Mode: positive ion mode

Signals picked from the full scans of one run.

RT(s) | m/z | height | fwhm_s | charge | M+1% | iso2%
916 | 609.599 | 6.2e1 | 7 | - | - | -
916 | 515.421 | 5.7e1 | 4 | - | - | -
916 | 486.490 | 5.3e1 | 9 | - | - | -
916 | 596.493 | 5.3e1 | 6 | - | - | -
916 | 668.588 | 5.1e1 | 5 | - | - | -
916 | 620.259 | 4.5e1 | 5 | - | - | -
916 | 675.648 | 3.8e1 | 8 | - | - | -
917 | 620.595 | 1.3e2 | 7 | - | - | -
917 | 531.459 | 9.3e1 | 5 | - | - | -
917 | 589.533 | 9.0e1 | 5 | - | - | -
917 | 448.379 | 7.8e1 | 4 | - | - | -
917 | 426.401 | 7.3e1 | 53 | - | - | -
917 | 500.420 | 7.1e1 | 3 | - | - | -
917 | 335.272 | 7.1e1 | 3 | - | - | -
917 | 528.544 | 4.8e1 | 8 | - | - | -
917 | 584.495 | 1.6e2 | 16 | - | - | -
917 | 284.911 | 1.1e2 | 22 | - | - | -
917 | 498.388 | 9.6e1 | 4 | - | - | -
917 | 141.963 | 9.4e1 | 3 | - | - | -
917 | 595.587 | 7.8e1 | 13 | - | - | -
917 | 515.432 | 6.8e1 | 11 | - | - | -
917 | 569.459 | 5.1e1 | 5 | - | - | -
917 | 472.384 | 3.9e1 | 4 | - | - | -
917 | 339.268 | 3.6e1 | 10 | - | - | -
917 | 431.335 | 3.5e1 | 8 | - | - | -
918 | 533.479 | 1.4e2 | 26 | - | - | -
918 | 469.445 | 1.1e2 | 26 | - | - | -
918 | 479.430 | 1.1e2 | 11 | - | - | -
918 | 614.472 | 1.0e2 | 3 | - | - | -
918 | 621.263 | 9.4e1 | 5 | - | - | -
918 | 540.436 | 8.4e1 | 5 | - | - | -
918 | 503.430 | 8.0e1 | 9 | - | - | -
918 | 662.643 | 7.8e1 | 12 | 1 | 55 | -
918 | 485.479 | 7.5e1 | 4 | - | - | -
918 | 612.530 | 7.0e1 | 3 | - | - | -
918 | 460.383 | 6.6e1 | 6 | - | - | -
918 | 428.417 | 6.4e1 | 16 | - | - | -
918 | 446.350 | 5.8e1 | 3 | - | - | -
918 | 703.537 | 5.0e1 | 4 | - | - | -
918 | 778.493 | 4.8e1 | 5 | - | - | -
918 | 241.889 | 4.4e1 | 7 | - | - | -
918 | 521.133 | 3.6e1 | 4 | - | - | -
918 | 702.683 | 3.5e1 | 8 | - | - | -
918 | 140.998 | 1.6e2 | 53 | - | - | -
918 | 141.986 | 1.6e2 | 8 | - | - | -
918 | 372.099 | 1.5e2 | 6 | - | - | -
918 | 112.520 | 1.3e2 | 45 | - | - | -
918 | 517.446 | 9.5e1 | 12 | - | - | -
918 | 519.131 | 7.8e1 | 5 | - | - | -
918 | 425.374 | 7.4e1 | 5 | - | - | -
918 | 559.128 | 6.5e1 | 5 | - | - | -
918 | 527.424 | 6.3e1 | 13 | - | - | -
918 | 698.619 | 5.6e1 | 6 | - | - | -
918 | 420.357 | 4.8e1 | 5 | - | - | -
918 | 383.216 | 4.7e1 | 3 | - | - | -
919 | 373.097 | 1.1e2 | 6 | - | - | -
919 | 543.453 | 8.9e1 | 9 | - | - | -
919 | 165.994 | 6.4e1 | 33 | - | - | -
919 | 485.368 | 6.3e1 | 6 | - | - | -
919 | 790.581 | 6.1e1 | 7 | - | - | -
919 | 520.129 | 5.3e1 | 4 | - | - | -
919 | 409.357 | 5.1e1 | 4 | - | - | -
919 | 581.436 | 4.5e1 | 4 | - | - | -
919 | 458.365 | 4.1e1 | 6 | - | - | -
919 | 256.913 | 4.1e1 | 6 | - | - | -
919 | 441.424 | 4.0e1 | 6 | - | - | -
919 | 584.485 | 1.4e2 | 7 | - | - | -
919 | 568.186 | 1.3e2 | 6 | 1 | 59 | -
919 | 571.479 | 9.2e1 | 5 | - | - | -
919 | 556.163 | 8.3e1 | 6 | 1 | 38 | -
919 | 455.432 | 8.2e1 | 7 | - | - | -
919 | 422.362 | 8.2e1 | 3 | - | - | -
919 | 568.480 | 7.5e1 | 7 | - | - | -
919 | 635.609 | 6.4e1 | 6 | - | - | -
919 | 537.147 | 6.3e1 | 5 | - | - | -
919 | 658.625 | 6.0e1 | 5 | - | - | -
919 | 676.663 | 5.4e1 | 5 | - | - | -
919 | 885.535 | 4.6e1 | 4 | - | - | -
920 | 497.479 | 1.5e2 | 18 | - | - | -
920 | 549.508 | 1.4e2 | 7 | - | - | -
920 | 556.463 | 1.4e2 | 16 | - | - | -
920 | 410.355 | 1.4e2 | 23 | - | - | -
920 | 533.347 | 4.0e1 | 7 | - | - | -
920 | 354.291 | 3.9e1 | 6 | - | - | -
920 | 573.406 | 3.5e1 | 3 | - | - | -
920 | 587.525 | 7.7e1 | 14 | - | - | -
920 | 556.563 | 4.7e1 | 5 | - | - | -
920 | 716.542 | 4.3e1 | 3 | - | - | -
920 | 270.277 | 3.6e1 | 6 | - | - | -
920 | 560.132 | 3.5e1 | 5 | - | - | -
921 | 516.447 | 1.4e2 | 42 | - | - | -
921 | 529.437 | 1.1e2 | 2 | - | - | -
921 | 488.417 | 9.8e1 | 11 | - | - | -
921 | 624.630 | 8.6e1 | 10 | - | - | -
921 | 441.333 | 8.2e1 | 4 | - | - | -
921 | 499.492 | 7.4e1 | 4 | - | - | -
921 | 616.454 | 6.0e1 | 4 | - | - | -
921 | 672.627 | 5.7e1 | 8 | - | - | -
921 | 433.343 | 5.7e1 | 10 | - | - | -
921 | 351.271 | 4.2e1 | 10 | - | - | -
